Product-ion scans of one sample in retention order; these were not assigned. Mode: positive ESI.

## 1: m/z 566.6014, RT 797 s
strong (>30%): 264.2924
medium (5-30%): 292.3263 282.3052 265.2948 252.2911 236.2595 293.3300 548.5825 253.2917 310.3412 224.2580
weak (<5%): 266.2950 283.3056 285.3184

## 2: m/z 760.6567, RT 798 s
strong (>30%): 184.0905
medium (5-30%): 185.0919 760.6484 125.0111 146.9936 697.5540 479.3873 478.3712 147.0941 552.5587 243.1827
weak (<5%): 184.0508 139.0886 698.5413

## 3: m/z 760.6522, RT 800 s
strong (>30%): 184.0900
medium (5-30%): 146.9948 186.1016 756.6183 125.0152 185.0921 758.6249 573.5922
weak (<5%): 478.3611 552.5789 697.5731 551.5630 573.5452 757.6307

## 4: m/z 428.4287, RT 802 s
strong (>30%): 428.4268
medium (5-30%): 336.6885 165.1072 163.0294 131.0753 187.0030 381.3564 413.3832 369.2762 385.2455
weak (<5%): 223.0655 352.2679 415.4025 426.4093

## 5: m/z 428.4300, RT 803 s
strong (>30%): 428.4265
medium (5-30%): 104.1160 153.0337 162.1385 144.1061 156.9986 185.0103 173.0431 125.0182 398.3864 205.0269 412.4506 315.2372 164.1316

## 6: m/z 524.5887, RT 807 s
strong (>30%): 268.3259 256.2842 506.5760
medium (5-30%): 257.2856 286.3430 261.8907 287.3477 389.0577 269.3311 421.2040 507.5779 100.0828 267.0208 311.3490

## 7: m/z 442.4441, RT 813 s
strong (>30%): 442.4458
medium (5-30%): 246.2188 331.1821 306.2426 394.4367 388.8623 272.1388 258.1536 440.4596 199.2335 278.1696 395.1042

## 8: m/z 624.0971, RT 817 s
strong (>30%): 622.0886
medium (5-30%): 540.0589 478.0330 558.0701 416.0091
weak (<5%): 394.0113 624.0934 456.0314 414.0157 290.9531

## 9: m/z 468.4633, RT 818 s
strong (>30%): 468.4674
medium (5-30%): 233.1868 286.2514 245.2058 466.5687 271.1991 298.3736 435.3857 284.3174 412.4154 448.4314 456.0956 314.2718 366.3992

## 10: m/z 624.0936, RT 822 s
strong (>30%): 622.0902
medium (5-30%): 540.0596 624.0911 478.0364
weak (<5%): 394.0087 331.9871 558.0682 476.0402 541.0622 126.0022

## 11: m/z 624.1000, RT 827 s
strong (>30%): 622.0985
medium (5-30%): 540.0687 478.0436 456.0390 541.0710 414.0208 558.0779 394.0165 622.2195 476.0478 351.9957
weak (<5%): 291.9698 311.9859 352.9819

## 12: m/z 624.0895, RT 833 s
strong (>30%): 622.0860
medium (5-30%): 540.0557 478.0332 476.0378 456.0312
weak (<5%): 558.0714 394.0065 247.9529 622.2013

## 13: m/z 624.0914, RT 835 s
strong (>30%): 622.0853
medium (5-30%): 540.0555 478.0348 558.0657 476.0317
weak (<5%): 349.9910 412.0226 479.0353 416.0106 624.0889 414.0088 351.9939 457.0401 456.0254

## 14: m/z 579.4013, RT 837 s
strong (>30%): 579.4010
medium (5-30%): 266.3073 183.1159 113.1108 520.4180 170.0702 563.3748 577.4319 296.1158 520.6176 576.4649 210.0743 560.6368

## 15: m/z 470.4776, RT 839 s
strong (>30%): 470.4775
medium (5-30%): 380.2916 118.0537 356.1757 132.1122 159.0517 205.0854 310.2782 403.7622 173.1467
weak (<5%): 345.1097 189.1062 454.4331 456.0151

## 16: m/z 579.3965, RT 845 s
strong (>30%): 579.3980
medium (5-30%): 257.0470 487.3298 151.1104 93.0757 548.2361 364.3427 494.3099 281.1385 493.2763 454.2152 383.1680 315.1670 316.1806

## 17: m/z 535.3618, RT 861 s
strong (>30%): 535.3615
medium (5-30%): 528.6761 349.2368 287.1254 262.2708 533.5109 258.1600 318.8042 433.2983 309.8458 208.8048 489.4138 532.4229 532.4581

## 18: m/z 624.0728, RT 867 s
strong (>30%): 622.0692
medium (5-30%): 540.0394 558.0496 478.0143 393.9952 458.0035 351.9774
weak (<5%): 476.0211 289.0128 331.9743 541.0429 456.0174 291.9568 413.9959

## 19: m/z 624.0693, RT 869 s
strong (>30%): 622.0656
medium (5-30%): 540.0374 393.9946 478.0218 351.9798 456.0122
weak (<5%): 289.9623 413.9993 415.9977 624.0761 458.0111 544.7432 619.9226 541.0430

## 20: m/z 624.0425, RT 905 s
strong (>30%): 622.0363
medium (5-30%): 540.0145 413.9833 558.0238 415.9708 477.9930
weak (<5%): 541.0026 317.1739 478.9928 353.9622 476.0000 289.9435 400.3409 594.7029

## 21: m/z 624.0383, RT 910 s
strong (>30%): 622.0358
medium (5-30%): 540.0112 393.9749 475.9932 622.1165 477.9937 329.9718 624.0408 311.9578 269.9417 331.9533 558.0226 155.0422 455.9892

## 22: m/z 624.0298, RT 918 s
strong (>30%): 622.0259
medium (5-30%): 540.0075 477.9854 415.9788 393.9769 475.9902 391.9741 307.9507 331.9597 457.9812 558.0128 478.9757 413.9814 292.9218

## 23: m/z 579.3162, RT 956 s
strong (>30%): 579.3151
medium (5-30%): 577.2941 170.0493 243.1596 359.1465 515.3087 454.1938
weak (<5%): 577.4012 513.2037 534.3235 576.0456 271.1444 572.6920 573.4866

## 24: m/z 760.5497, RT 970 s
strong (>30%): 184.0635
medium (5-30%): 124.9932 185.0688 760.5397 173.0074 98.9757 104.0988
weak (<5%): 186.0690 243.1112 573.4561 185.9741 351.1509 465.1395 504.3248

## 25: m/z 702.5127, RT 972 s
strong (>30%): 339.2758
medium (5-30%): 340.2769 364.2441 561.5001 313.2609 279.2556 311.2438 266.2727
weak (<5%): 308.2787 149.1258 365.2465 135.1111 562.4972 139.1058

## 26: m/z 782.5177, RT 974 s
strong (>30%): 146.9728 782.5175 599.4631 184.0619 723.4480
medium (5-30%): 577.4829 600.4648 724.4498 578.4854 725.4543
weak (<5%): 601.4687 467.2234 265.2355

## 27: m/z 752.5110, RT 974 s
strong (>30%): 361.2510
medium (5-30%): 362.2549 392.2672 146.9728 307.2809 573.4496 611.4946 389.2791 697.4313 203.1673 294.2963 269.2090 393.2685 551.4709

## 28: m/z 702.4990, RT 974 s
strong (>30%): 339.2680
medium (5-30%): 340.2720 364.2383 279.2509 313.2530 561.4857 184.0619 135.1073 266.2690 265.2386
weak (<5%): 311.2368 308.2802 438.2663 365.2411

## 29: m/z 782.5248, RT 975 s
strong (>30%): 146.9740 782.5231 599.4672 723.4528 184.0633
medium (5-30%): 577.4875 600.4706 724.4565 578.4897
weak (<5%): 601.4746 725.4576 467.2266

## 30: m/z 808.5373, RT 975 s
strong (>30%): 184.0634 146.9735 808.5363 625.4811 749.4658
medium (5-30%): 603.4993 626.4852 750.4684 604.5027 185.0664 207.9871 467.2259
weak (<5%): 265.2365 627.4889

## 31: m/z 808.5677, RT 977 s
strong (>30%): 184.0705 146.9791 808.5669
medium (5-30%): 625.5057 749.4944 603.5231 626.5075 750.4998 185.0732
weak (<5%): 604.5284 265.2478 751.4994 627.5155 467.2456

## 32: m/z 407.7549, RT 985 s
strong (>30%): 163.0150 355.1913 337.1801 335.1682 124.9999 184.0729 181.0268 170.9940 338.1833 353.1748
medium (5-30%): 336.1755 166.0597 333.1494 187.0022

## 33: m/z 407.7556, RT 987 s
strong (>30%): 337.1818 163.0158 335.1675 355.1925 166.0615 181.0250 184.0734 124.9996 353.1795 333.1493
medium (5-30%): 309.1493 189.0035 256.0030 170.9950

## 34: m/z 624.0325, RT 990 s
strong (>30%): 622.0284
medium (5-30%): 540.0043 477.9873
weak (<5%): 558.0157 393.9695 455.9879

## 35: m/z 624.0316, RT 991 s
strong (>30%): 622.0289
medium (5-30%): 540.0048 477.9884
weak (<5%): 475.9917 558.0146 393.9691 413.9763

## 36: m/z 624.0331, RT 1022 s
strong (>30%): 622.0306
medium (5-30%): 540.0062
weak (<5%): 477.9898 558.0164 393.9709 475.9935

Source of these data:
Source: Homo sapiens
Acquired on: maXis
Run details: material: gastrointestinal mucosal biopsy or stool; method: organic extract, maXis
Data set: Human dataset
